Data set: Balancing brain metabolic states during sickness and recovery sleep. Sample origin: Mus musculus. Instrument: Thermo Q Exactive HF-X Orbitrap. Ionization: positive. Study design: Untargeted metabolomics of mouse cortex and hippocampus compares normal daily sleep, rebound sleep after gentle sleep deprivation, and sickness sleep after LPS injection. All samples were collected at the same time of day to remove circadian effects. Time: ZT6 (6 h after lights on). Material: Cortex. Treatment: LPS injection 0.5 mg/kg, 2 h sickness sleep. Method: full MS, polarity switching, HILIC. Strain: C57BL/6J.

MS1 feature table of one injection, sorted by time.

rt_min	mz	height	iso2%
12.38	176.991	7.8e5	-
12.38	194.021	3.1e5	-
12.38	176.980	2.9e5	-
12.38	212.121	2.8e5	-
12.44	135.101	3.0e6	-
12.44	401.879	4.4e5	-
12.44	95.996	2.7e5	-
12.46	104.070	5.3e6	-
12.46	352.947	5.5e5	-
12.50	95.996	2.6e5	-
12.55	191.139	8.9e5	-
12.57	118.086	6.1e6	-
12.57	98.984	1.8e6	-
12.57	352.991	2.7e5	-
12.59	212.089	4.1e5	-
12.61	122.081	2.7e6	-
12.61	193.993	4.1e5	-
12.65	176.968	1.7e6	-
12.65	193.993	6.5e5	-
12.65	352.924	6.4e5	-
12.65	212.089	6.3e5	-
12.65	212.101	5.0e5	-
12.66	135.101	3.1e6	-
12.68	98.984	1.6e6	-
12.72	114.066	4.1e6	-
12.72	322.076	2.5e6	-
12.72	132.102	2.3e6	-
12.72	128.107	2.0e6	-
12.74	130.050	2.8e6	-
12.74	176.967	1.2e6	-
12.74	133.097	5.0e5	-
12.76	124.097	2.4e6	-
12.76	176.978	2.8e5	-
12.78	176.976	1.1e6	-
12.78	193.994	5.1e5	-
12.78	212.101	4.2e5	-
12.78	194.003	4.2e5	-
12.80	124.087	2.0e6	-
12.80	193.976	3.6e5	-
12.81	130.050	3.6e6	-
12.81	176.055	3.0e6	-
12.81	148.060	1.4e6	-
12.81	258.110	1.4e6	-
12.81	134.045	1.3e6	-
12.81	158.045	6.4e5	-
12.81	348.070	5.4e5	-
12.85	144.102	1.8e6	-
12.85	98.984	1.7e6	-
12.87	132.102	2.2e6	-
12.87	128.107	2.2e6	-
12.87	176.952	8.8e5	-
12.89	104.070	5.5e6	-
12.89	194.084	4.2e6	-
12.89	173.081	9.3e5	-
12.89	352.924	6.3e5	-
12.89	212.090	5.5e5	-
12.89	72.081	4.5e5	-
12.89	212.070	3.6e5	-
12.89	513.056	3.0e5	-
12.91	114.066	3.7e6	-
12.91	130.050	2.8e6	-
12.91	123.594	4.5e5	-
12.93	137.071	2.0e6	-
12.93	137.060	1.9e6	-
12.94	124.087	2.1e6	-
12.96	150.055	8.3e5	-
12.96	255.097	3.5e5	-
13.02	137.071	3.2e6	-
13.02	176.990	8.6e5	-
13.04	86.060	1.3e6	-
13.04	212.119	3.3e5	-
13.04	194.019	3.1e5	-
13.06	114.066	3.7e6	-
13.08	176.990	8.4e5	-
13.08	352.988	3.1e5	-
13.09	336.915	4.1e5	-
13.09	712.848	2.7e5	-
13.11	132.102	2.6e6	-
13.11	137.060	2.5e6	-
13.11	136.062	2.4e6	-
13.11	154.086	2.3e6	-
13.11	152.071	1.5e6	-
13.13	122.081	3.0e6	-
13.13	135.101	2.8e6	-
13.13	171.113	2.8e6	-
13.15	176.977	6.1e5	-
13.15	352.947	5.1e5	-
13.17	130.050	3.3e6	-
13.19	176.966	1.1e6	-
13.21	104.071	5.2e6	-
13.23	98.984	1.7e6	-
13.23	176.952	8.8e5	-
13.23	904.770	7.3e5	-
13.23	212.070	3.3e5	-
13.23	352.881	3.3e5	-
13.23	193.976	3.0e5	-
13.24	232.165	3.4e5	-
13.34	176.967	1.0e6	-
13.34	176.990	8.5e5	-
13.36	212.119	3.3e5	-
